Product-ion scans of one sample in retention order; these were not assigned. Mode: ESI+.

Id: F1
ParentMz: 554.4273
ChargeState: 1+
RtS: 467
ms2:
  535.9900: 2
  537.4680: 100
  538.1106: 35

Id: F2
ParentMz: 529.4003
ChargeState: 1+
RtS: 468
ms2:
  104.1074: 51
  184.0743: 100
  258.1115: 3
  346.3350: 3
  511.3914: 11
  529.4020: 32

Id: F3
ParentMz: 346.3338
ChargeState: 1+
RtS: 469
ms2:
  81.0305: 6
  83.0457: 6
  93.0940: 6
  95.0328: 12
  97.0175: 9
  111.1381: 8
  112.1165: 6
  121.0942: 18
  135.0579: 22
  136.0764: 9
  149.0524: 20
  163.0258: 7
  172.1207: 7
  179.8795: 13
  253.2600: 9
  254.2206: 56
  272.2212: 100
  328.1951: 7

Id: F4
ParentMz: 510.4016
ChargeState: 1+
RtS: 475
ms2:
  255.2349: 23
  451.3739: 3
  452.3712: 7
  493.3154: 100
  493.9288: 80

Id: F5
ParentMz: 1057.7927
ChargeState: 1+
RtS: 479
ms2:
  104.1072: 76
  105.1103: 7
  184.0739: 100
  185.0778: 10
  258.1119: 2
  511.3914: 8
  512.3934: 10
  529.4006: 72
  530.4041: 72

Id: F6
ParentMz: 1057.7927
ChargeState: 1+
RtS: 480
ms2:
  511.3364: 19
  512.4749: 17
  528.4520: 4
  529.3719: 100
  530.3668: 88
  531.3546: 4
  543.3903: 7
  544.3497: 6
  550.4564: 2
  551.4186: 3
  632.4351: 19
  633.4246: 28
  999.9261: 2

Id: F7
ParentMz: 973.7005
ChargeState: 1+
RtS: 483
ms2:
  346.2756: 13
  469.2779: 15
  487.2654: 100
  488.3321: 2

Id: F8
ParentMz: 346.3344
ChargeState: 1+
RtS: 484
ms2:
  79.0466: 11
  81.0881: 23
  83.1087: 11
  90.0748: 14
  95.0668: 41
  97.0427: 10
  100.0993: 12
  107.0700: 18
  111.1531: 16
  121.1389: 45
  123.1507: 11
  135.0535: 48
  149.0862: 28
  163.1705: 19
  172.2228: 12
  268.2905: 15
  272.2805: 100
  328.2853: 46

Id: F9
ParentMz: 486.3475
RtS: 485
ms2:
  155.0105: 4
  216.0640: 3
  227.2017: 4
  304.1775: 4
  314.3343: 4
  345.3284: 100
  425.2944: 3

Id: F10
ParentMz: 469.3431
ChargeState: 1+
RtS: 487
ms2:
  105.0702: 76
  106.0736: 18
  155.0110: 96
  156.0175: 9
  180.0433: 7
  198.0537: 5
  254.2872: 9
  272.2975: 37
  308.2962: 9
  309.2997: 11
  315.3400: 53
  346.3347: 14
  364.0837: 43
  365.0866: 49
  380.3351: 9
  391.1031: 4
  426.3037: 8
  469.3438: 100

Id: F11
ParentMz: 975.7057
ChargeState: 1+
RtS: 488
ms2:
  283.2892: 4
  346.2949: 16
  347.3649: 14
  348.3329: 6
  469.3734: 13
  470.3865: 16
  471.3557: 17
  487.4017: 86
  488.3734: 100
  489.3675: 65
  958.7357: 9

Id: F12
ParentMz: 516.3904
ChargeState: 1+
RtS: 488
ms2:
  184.0995: 16
  227.1650: 100
  290.1549: 5
  316.2454: 2
  334.1923: 54

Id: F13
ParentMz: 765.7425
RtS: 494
ms2:
  222.2207: 10
  227.2095: 9
  326.3926: 100
  451.3767: 11
  484.2383: 8
  499.3662: 6
  565.4424: 7
  598.2747: 9
  651.2365: 11
  652.3271: 7
  662.5386: 16
  676.5380: 14
  703.3967: 13
  704.2684: 10
  722.1205: 39
  723.2944: 13
  730.3511: 17
  748.4542: 33

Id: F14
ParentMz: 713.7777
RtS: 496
ms2:
  283.2098: 34
  326.3967: 44
  328.4089: 25
  461.1609: 20
  527.0107: 28
  545.9850: 24
  551.5174: 34
  599.3145: 17
  619.2906: 21
  620.3488: 72
  627.5368: 29
  649.9849: 20
  652.2361: 72
  653.0776: 100
  654.6740: 18
  680.5447: 32
  682.2643: 30
  696.5744: 56

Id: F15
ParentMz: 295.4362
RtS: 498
ms2:
  93.0029: 7
  155.0966: 10
  161.2065: 6
  168.1776: 8
  174.1761: 7
  183.1907: 14
  185.2093: 7
  187.0081: 9
  199.1131: 10
  211.1984: 16
  213.2502: 20
  221.1713: 25
  225.2744: 7
  239.1296: 44
  252.9588: 7
  263.2704: 29
  277.1683: 100
  278.1037: 17

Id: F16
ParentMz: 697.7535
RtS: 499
ms2:
  415.3447: 20
  509.5969: 20
  518.7642: 19
  522.8040: 17
  561.3710: 18
  583.5741: 49
  593.5156: 23
  599.5434: 78
  605.9147: 23
  619.2735: 19
  625.7458: 23
  639.3436: 87
  661.5773: 47
  662.4598: 25
  679.6972: 53
  680.6529: 100
  681.3967: 37
  686.5784: 47

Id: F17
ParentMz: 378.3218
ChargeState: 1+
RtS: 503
ms2:
  100.1125: 52
  133.0650: 12
  167.0458: 4
  167.9938: 12
  211.1128: 40
  233.2280: 5
  252.0073: 4
  255.2334: 100
  257.1296: 4
  273.3350: 4
  319.1954: 7
  326.3932: 7
  327.3851: 6
  344.0510: 4
  347.1865: 4
  352.8239: 4
  367.9648: 4
  378.3242: 7

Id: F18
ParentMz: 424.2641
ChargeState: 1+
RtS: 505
ms2:
  105.1051: 100
  121.0545: 3
  131.0674: 38
  147.0987: 7
  197.1106: 6
  199.0832: 5
  207.2298: 3
  209.1291: 13
  303.2333: 6
  329.1709: 74
  329.8434: 2
  351.4138: 2
  406.4939: 2
  407.2895: 3

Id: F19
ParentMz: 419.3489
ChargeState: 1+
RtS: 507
ms2:
  241.1815: 12
  252.1503: 14
  275.1725: 19
  297.1837: 14
  299.2063: 18
  307.2595: 14
  313.2043: 11
  319.2709: 13
  324.9177: 10
  335.3219: 14
  341.2506: 16
  345.0032: 16
  355.3275: 63
  358.8058: 13
  363.2274: 14
  387.2275: 14
  401.2327: 100
  402.2475: 16

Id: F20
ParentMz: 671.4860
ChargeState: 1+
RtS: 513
ms2:
  199.1584: 9
  227.1743: 11
  393.3793: 4
  398.4604: 7
  399.2490: 100
  504.3047: 49
  536.4521: 5
  566.2023: 35
  568.3411: 5
  588.0695: 5
  607.5562: 4
  612.2884: 6
  613.3334: 5
  614.0710: 7
  635.3259: 8
  636.3114: 7
  653.4134: 16
  654.2999: 20

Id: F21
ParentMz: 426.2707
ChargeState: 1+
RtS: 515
ms2:
  105.0702: 100
  106.0736: 65
  107.0768: 14
  180.7822: 3
  226.1301: 3
  235.9704: 3
  278.9136: 3
  303.1636: 6
  326.3806: 3
  330.1945: 5
  331.1976: 7
  342.2863: 3
  424.2726: 3

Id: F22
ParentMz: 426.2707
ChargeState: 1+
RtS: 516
ms2:
  105.0717: 9
  106.1277: 7
  107.1298: 2
  225.0693: 14
  226.1158: 35
  227.1270: 15
  301.1785: 15
  302.1728: 93
  303.1760: 100
  330.1994: 5
  331.2195: 11

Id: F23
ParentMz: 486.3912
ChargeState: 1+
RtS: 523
ms2:
  110.0013: 7
  151.0159: 6
  176.9925: 24
  227.2025: 16
  246.1741: 11
  283.8996: 6
  284.8168: 7
  302.9296: 6
  366.0789: 6
  381.9241: 7
  385.7483: 7
  386.7847: 7
  392.8690: 7
  397.3445: 23
  424.2692: 13
  425.2425: 12
  432.1075: 6
  443.2555: 100

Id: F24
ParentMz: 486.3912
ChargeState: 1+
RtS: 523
ms2:
  282.3488: 4
  332.3279: 3
  345.4096: 3
  361.3593: 2
  380.3187: 3
  384.4588: 3
  397.3476: 17
  404.2502: 2
  425.2505: 7
  426.3637: 3
  428.3238: 100
  443.1923: 46
  468.3211: 25
  469.3929: 12

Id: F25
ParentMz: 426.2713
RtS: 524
ms2:
  105.0701: 100
  106.0734: 74
  107.0766: 10
  197.1034: 2
  210.1386: 5
  225.1282: 2
  226.1336: 5
  227.1344: 2
  232.0475: 2
  302.1645: 4
  303.1641: 7
  310.3131: 4
  316.1981: 2
  325.3225: 3
  330.1950: 4
  331.1983: 12
  364.4358: 2

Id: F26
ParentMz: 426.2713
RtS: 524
ms2:
  105.0563: 11
  106.1072: 6
  225.1267: 16
  226.1465: 37
  227.1236: 19
  301.1651: 19
  302.1989: 89
  303.1861: 100
  330.1927: 5
  331.2280: 8
  366.0810: 3
  408.3929: 2

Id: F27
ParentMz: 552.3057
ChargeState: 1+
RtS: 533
ms2:
  269.2886: 8
  295.1993: 22
  296.1773: 23
  341.3067: 6
  385.3230: 6
  408.2179: 6
  429.3759: 5
  438.2949: 4
  480.6753: 4
  493.5054: 6
  494.3181: 33
  496.3608: 13
  520.6302: 7
  524.5879: 39
  533.6245: 6
  534.4951: 100
  535.3621: 9
  543.8206: 7

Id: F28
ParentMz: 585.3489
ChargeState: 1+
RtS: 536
ms2:
  137.9184: 15
  227.2295: 7
  263.2135: 12
  295.1961: 16
  311.3790: 14
  313.1450: 44
  329.2469: 44
  372.3107: 8
  386.3380: 38
  418.2727: 100
  434.2759: 10
  479.3680: 7
  480.2393: 8
  527.3725: 12
  549.3709: 12
  567.3470: 26
  568.4808: 49
  576.9451: 7

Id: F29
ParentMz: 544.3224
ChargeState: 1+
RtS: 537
ms2:
  225.1119: 10
  283.2195: 15
  298.9409: 3
  301.2116: 3
  391.1580: 100
  403.3215: 10
  440.3800: 3
  453.2475: 5
  476.5551: 7
  483.2370: 3
  485.2554: 4
  486.1127: 5
  508.5259: 5
  513.9549: 5
  514.8173: 4
  526.2195: 45
  527.3034: 14
  535.7872: 14

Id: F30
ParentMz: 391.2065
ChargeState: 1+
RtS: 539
ms2:
  85.0979: 3
  105.0669: 10
  209.1744: 2
  235.0905: 10
  285.0955: 3
  286.1132: 4
  308.2771: 8
  313.1323: 100
  314.1568: 29
  374.3035: 3

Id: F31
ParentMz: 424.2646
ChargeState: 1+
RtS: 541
ms2:
  105.0905: 8
  225.1385: 33
  301.1774: 100
  329.2350: 7
  406.4380: 25

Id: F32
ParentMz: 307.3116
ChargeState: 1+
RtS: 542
ms2:
  306.2231: 13
  306.2751: 2
  307.0557: 1
  307.1347: 1
  307.2273: 7
  307.3120: 100
  307.3372: 2

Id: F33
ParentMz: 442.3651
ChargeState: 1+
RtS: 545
ms2:
  98.9516: 4
  100.0301: 9
  309.2543: 3
  321.2603: 7
  322.3481: 4
  343.3678: 22
  353.3505: 8
  367.4284: 3
  380.9690: 3
  382.1234: 31
  384.1218: 9
  400.2550: 5
  401.1672: 35
  406.2609: 4
  410.3664: 17
  423.2921: 6
  424.5143: 33
  425.1946: 100

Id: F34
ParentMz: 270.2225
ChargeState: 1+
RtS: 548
ms2:
  67.0034: 6
  82.0935: 6
  100.0441: 9
  142.0932: 7
  152.1602: 8
  157.1021: 12
  191.1391: 16
  209.1290: 6
  211.0528: 11
  212.0889: 21
  217.2143: 6
  225.9939: 7
  228.1880: 17
  233.1298: 9
  242.1838: 21
  243.0105: 8
  252.0652: 83
  253.1494: 100

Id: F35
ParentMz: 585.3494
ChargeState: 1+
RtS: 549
ms2:
  303.1487: 4
  329.2456: 4
  341.7617: 4
  372.2404: 8
  378.0200: 8
  392.6996: 5
  418.4071: 13
  486.3487: 4
  512.6898: 4
  523.9832: 5
  525.1306: 5
  527.2677: 19
  544.3325: 5
  547.3838: 4
  553.5298: 5
  567.3204: 20
  568.4241: 100
  576.7686: 16

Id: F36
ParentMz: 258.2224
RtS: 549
ms2:
  257.2108: 3
  257.2681: 8
  258.0429: 1
  258.0986: 12
  258.1294: 7
  258.1736: 1
  258.2227: 100
  258.2790: 13

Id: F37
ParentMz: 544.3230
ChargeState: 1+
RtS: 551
ms2:
  198.1307: 18
  258.2009: 8
  329.2061: 7
  391.2515: 100
  402.9684: 9
  438.3657: 8
  445.4213: 7
  457.3919: 9
  483.6581: 7
  484.3299: 8
  486.3316: 25
  489.3299: 6
  508.3383: 8
  509.3709: 8
  512.4813: 6
  526.2640: 65
  527.2609: 36
  535.2333: 14

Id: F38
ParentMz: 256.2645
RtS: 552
ms2:
  194.0105: 1
  256.2647: 100

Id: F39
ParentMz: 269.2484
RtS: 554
ms2:
  268.1123: 2
  268.2072: 26
  268.2605: 1
  268.3011: 6
  269.1171: 2
  269.1916: 1
  269.2115: 6
  269.2486: 100
  269.3010: 2

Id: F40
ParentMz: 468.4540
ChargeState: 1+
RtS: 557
ms2:
  100.1308: 25
  161.1410: 5
  364.1031: 4
  369.3949: 100
  379.3962: 87
  395.3433: 6
  425.5012: 4
  436.4686: 9
  440.3994: 2
  450.3713: 2
  451.4229: 3

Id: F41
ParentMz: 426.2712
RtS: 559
ms2:
  105.0353: 27
  106.0474: 21
  121.0889: 5
  131.0293: 63
  132.0446: 57
  133.0454: 11
  199.0794: 10
  200.0912: 9
  201.1599: 5
  209.1378: 13
  210.1101: 16
  211.1102: 6
  226.1118: 6
  302.2456: 10
  303.2014: 11
  309.3025: 6
  353.3344: 24
  408.4257: 100

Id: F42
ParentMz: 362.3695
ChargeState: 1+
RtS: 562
ms2:
  91.0964: 100
  92.1171: 38
  270.2853: 28

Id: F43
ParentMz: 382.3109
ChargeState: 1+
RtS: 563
ms2:
  99.0954: 33
  100.1081: 4
  159.1057: 2
  173.1522: 4
  255.0962: 3
  299.2543: 2
  300.2021: 100
  301.1140: 2
  323.3152: 3
  341.2002: 3
  353.3186: 50
  354.4293: 31
  363.3159: 23
  364.3389: 15
  365.3115: 3

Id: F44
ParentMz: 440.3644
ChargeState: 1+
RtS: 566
ms2:
  99.0905: 16
  131.0028: 23
  308.3734: 43
  309.2389: 96
  340.3143: 16
  351.3887: 16
  353.3737: 24
  354.4276: 100
  366.3603: 19
  367.3614: 42
  380.2408: 30
  381.2431: 28
  395.4279: 20
  399.8357: 15
  412.2983: 27
  421.5045: 65
  422.3550: 67
  423.3437: 75

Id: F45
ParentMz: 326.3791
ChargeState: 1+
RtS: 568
ms2:
  81.0905: 3
  109.1395: 2
  159.1406: 2
  174.0318: 6
  176.1247: 5
  185.1802: 3
  190.1682: 3
  191.2002: 5
  230.1770: 5
  244.2379: 3
  247.7506: 2
  256.1256: 4
  270.1305: 4
  275.3318: 3
  281.2773: 5
  308.2387: 51
  309.2466: 100
  317.1740: 2

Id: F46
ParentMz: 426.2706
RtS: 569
ms2:
  105.0353: 35
  106.0450: 26
  121.0219: 9
  130.9992: 100
  132.0061: 90
  132.9945: 17
  199.0839: 12
  200.0610: 17
  209.1014: 17
  210.0976: 25
  211.0646: 13
  226.0914: 14
  227.1432: 8
  252.1280: 9
  302.1370: 17
  303.1578: 23
  407.4187: 9
  408.3985: 88

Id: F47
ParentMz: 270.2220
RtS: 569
ms2:
  269.1169: 1
  269.2100: 4
  269.2492: 12
  269.3041: 82
  270.0484: 2
  270.1294: 4
  270.2225: 100
  270.2496: 4
  270.2732: 3
  270.3082: 13

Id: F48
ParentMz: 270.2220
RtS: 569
ms2:
  58.0672: 66
  81.0902: 8
  82.0583: 6
  98.1104: 7
  149.1762: 13
  161.1733: 9
  166.1115: 38
  170.0766: 6
  188.2169: 8
  200.2271: 11
  211.2083: 11
  213.2277: 13
  226.0958: 38
  228.2847: 40
  235.2638: 10
  251.2018: 8
  252.2724: 64
  253.2952: 100

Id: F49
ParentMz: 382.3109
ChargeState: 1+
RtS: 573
ms2:
  99.0589: 99
  100.0952: 12
  173.1784: 5
  300.2535: 48
  321.9670: 15
  323.2079: 4
  324.1984: 5
  325.2920: 5
  327.1162: 6
  336.3419: 7
  340.3376: 6
  341.1131: 6
  350.3180: 7
  353.3435: 80
  354.3306: 100
  363.3263: 37
  364.3423: 98
  365.2179: 12

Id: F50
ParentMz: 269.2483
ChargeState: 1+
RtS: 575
ms2:
  268.1130: 1
  268.2075: 11
  268.2655: 1
  268.2778: 1
  268.3012: 50
  269.1176: 1
  269.1945: 1
  269.2122: 3
  269.2250: 2
  269.2487: 100
  269.3036: 14

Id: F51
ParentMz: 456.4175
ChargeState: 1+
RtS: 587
ms2:
  282.2620: 14
  297.1646: 7
  353.3063: 2
  354.3624: 9
  362.3418: 9
  374.1986: 3
  383.3009: 100
  396.3202: 4
  424.3813: 23

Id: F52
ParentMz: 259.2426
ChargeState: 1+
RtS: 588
ms2:
  95.0858: 4
  107.0858: 2
  109.1014: 8
  111.1169: 2
  121.1017: 3
  123.1170: 5
  125.1329: 18
  133.1017: 3
  135.1172: 44
  147.1176: 2
  149.1330: 17
  161.1335: 3
  163.1487: 6
  175.1491: 3
  177.1645: 13
  189.1646: 4
  203.1801: 10
  259.2445: 100

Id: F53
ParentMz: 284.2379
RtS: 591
ms2:
  249.2487: 1
  267.2602: 1
  284.2387: 100

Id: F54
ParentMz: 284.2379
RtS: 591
ms2:
  113.1294: 3
  124.1452: 3
  129.1249: 4
  151.0988: 4
  153.1745: 3
  167.2022: 3
  172.2238: 8
  191.1482: 3
  197.2522: 2
  198.1813: 2
  209.1525: 2
  212.9755: 5
  223.9192: 2
  238.0634: 3
  242.0949: 7
  249.2388: 53
  266.3033: 34
  267.2800: 100

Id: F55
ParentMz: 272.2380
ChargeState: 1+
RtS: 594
ms2:
  271.1347: 1
  271.2263: 14
  271.2834: 5
  271.3197: 1
  272.0644: 3
  272.1450: 8
  272.1874: 1
  272.1953: 1
  272.2152: 2
  272.2384: 100
  272.2926: 1

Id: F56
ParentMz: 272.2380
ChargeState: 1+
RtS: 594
ms2:
  129.0471: 3
  170.1504: 7
  172.1741: 5
  188.2034: 5
  212.0023: 100
  213.1122: 13
  216.2434: 3
  217.2348: 6
  220.1758: 3
  226.2220: 3
  226.9078: 16
  230.2717: 11
  236.2640: 7
  240.0770: 6
  254.2803: 76
  255.2810: 29
  257.2840: 4
  267.0665: 5

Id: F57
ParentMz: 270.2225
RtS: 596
ms2:
  269.1186: 1
  269.2100: 6
  269.2481: 1
  269.3046: 3
  270.0480: 4
  270.1289: 9
  270.2227: 100
  270.2448: 2
  270.2794: 19
  270.3163: 9

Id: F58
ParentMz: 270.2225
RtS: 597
ms2:
  148.1183: 2
  171.1964: 2
  176.1523: 2
  177.0083: 2
  210.1741: 5
  225.9475: 4
  227.1508: 4
  228.2140: 100
  242.2330: 2
  252.2600: 21
  253.2129: 17

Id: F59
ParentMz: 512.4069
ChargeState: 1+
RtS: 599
ms2:
  130.0078: 6
  141.0378: 18
  184.0692: 16
  216.0815: 48
  248.1029: 7
  308.2759: 79
  343.0513: 4
  345.1670: 5
  404.3327: 2
  409.3753: 17
  411.3400: 12
  413.0165: 2
  480.3660: 20
  494.4161: 100
  495.4169: 7

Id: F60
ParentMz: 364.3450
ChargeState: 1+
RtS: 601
ms2:
  253.2835: 8
  254.2811: 20
  270.3188: 4
  271.3244: 23
  272.2714: 100
  289.3147: 7
  290.2829: 68
  344.3476: 2
  345.3564: 18
  346.3463: 58

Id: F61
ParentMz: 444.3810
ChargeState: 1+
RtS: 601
ms2:
  276.2408: 7
  277.1880: 16
  278.3194: 12
  307.3451: 10
  310.2155: 10
  321.2226: 6
  323.1577: 12
  324.3153: 37
  325.3773: 12
  330.9516: 5
  370.2352: 18
  384.1968: 7
  386.2676: 100
  403.3358: 12
  408.3503: 7
  425.7248: 8
  426.3857: 29
  427.2162: 15

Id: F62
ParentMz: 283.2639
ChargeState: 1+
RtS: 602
ms2:
  266.2579: 1
  283.2641: 100

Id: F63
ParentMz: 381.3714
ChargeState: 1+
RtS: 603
ms2:
  98.0075: 10
  99.0915: 19
  100.0755: 24
  100.1125: 100
  101.1152: 23
  121.9719: 9
  152.8512: 10
  157.0715: 8
  230.1641: 10
  242.7933: 10
  308.2940: 18
  327.0724: 10
  363.3421: 24

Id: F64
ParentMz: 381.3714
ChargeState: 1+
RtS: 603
ms2:
  345.3895: 3
  346.3632: 25
  363.2706: 14
  364.3566: 100
  365.0051: 3

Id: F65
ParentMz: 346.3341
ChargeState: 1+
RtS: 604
ms2:
  96.1004: 3
  97.0872: 4
  98.1260: 3
  99.1019: 2
  121.0799: 6
  129.0396: 2
  135.1422: 6
  136.0613: 3
  149.1194: 3
  158.1330: 3
  172.1793: 3
  252.2428: 3
  253.2693: 11
  254.2384: 34
  271.2663: 25
  272.2915: 100
  290.2627: 18
  328.3687: 7

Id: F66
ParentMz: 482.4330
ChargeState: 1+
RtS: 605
ms2:
  114.0035: 2
  130.9980: 6
  308.2897: 13
  313.2103: 4
  315.2048: 7
  336.3468: 4
  380.3861: 4
  409.3314: 100
  437.3761: 2
  450.4015: 30

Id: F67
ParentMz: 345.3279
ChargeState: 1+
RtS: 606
ms2:
  81.0821: 2
  97.0901: 3
  110.1226: 3
  111.1114: 2
  112.0878: 3
  121.0676: 5
  135.1670: 5
  139.1157: 2
  149.1382: 3
  197.2206: 3
  252.2729: 10
  253.2911: 33
  270.3323: 23
  271.3135: 100
  289.2393: 18
  326.3491: 2
  327.3829: 10

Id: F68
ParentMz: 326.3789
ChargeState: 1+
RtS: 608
ms2:
  123.1458: 8
  139.0257: 9
  145.1730: 13
  158.1184: 12
  197.0259: 15
  202.2501: 14
  207.1124: 12
  218.1737: 8
  256.0659: 18
  266.1976: 17
  267.7397: 12
  276.3220: 15
  282.0977: 9
  284.2983: 35
  291.2909: 16
  298.1340: 17
  308.1526: 100
  309.1783: 75

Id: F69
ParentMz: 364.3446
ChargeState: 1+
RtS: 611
ms2:
  253.2946: 6
  254.3082: 21
  270.2639: 3
  272.3069: 100
  290.3252: 68
  345.3685: 20
  346.3618: 61

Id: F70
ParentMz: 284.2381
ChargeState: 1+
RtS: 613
ms2:
  283.2268: 6
  283.2639: 40
  284.0622: 1
  284.1454: 3
  284.1826: 1
  284.1990: 1
  284.2133: 2
  284.2394: 100
  284.2680: 18
  284.2970: 19
  284.3304: 1

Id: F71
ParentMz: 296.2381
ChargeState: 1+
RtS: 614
ms2:
  279.2329: 1
  296.2387: 100

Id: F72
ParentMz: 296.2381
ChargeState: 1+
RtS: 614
ms2:
  128.0884: 5
  170.1491: 3
  171.1871: 3
  184.2198: 4
  195.1868: 3
  214.1770: 3
  221.1727: 3
  237.2666: 7
  240.1917: 9
  241.2056: 3
  250.1854: 3
  251.2723: 7
  254.3102: 6
  261.3135: 17
  264.9666: 4
  268.2702: 3
  278.1936: 31
  279.1943: 100

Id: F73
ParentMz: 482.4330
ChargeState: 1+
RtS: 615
ms2:
  131.0298: 3
  308.2858: 5
  336.3387: 3
  409.3422: 100
  450.4017: 13

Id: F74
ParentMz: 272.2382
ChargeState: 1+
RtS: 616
ms2:
  97.0318: 4
  111.1325: 4
  123.0250: 10
  124.0292: 5
  135.1758: 4
  158.1965: 4
  183.2070: 7
  184.0943: 7
  185.2230: 4
  209.1543: 7
  211.0648: 4
  211.9865: 51
  227.9907: 8
  229.9223: 5
  231.0132: 6
  244.2748: 15
  254.2812: 100
  255.1132: 33

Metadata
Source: Homo sapiens
Instrument: LTQ Orbitrap Velos
Material: cells
Treatment: SARS-CoV-2 infection (USA-WA1/2020)
Strain: HEK293T-ACE2
Title: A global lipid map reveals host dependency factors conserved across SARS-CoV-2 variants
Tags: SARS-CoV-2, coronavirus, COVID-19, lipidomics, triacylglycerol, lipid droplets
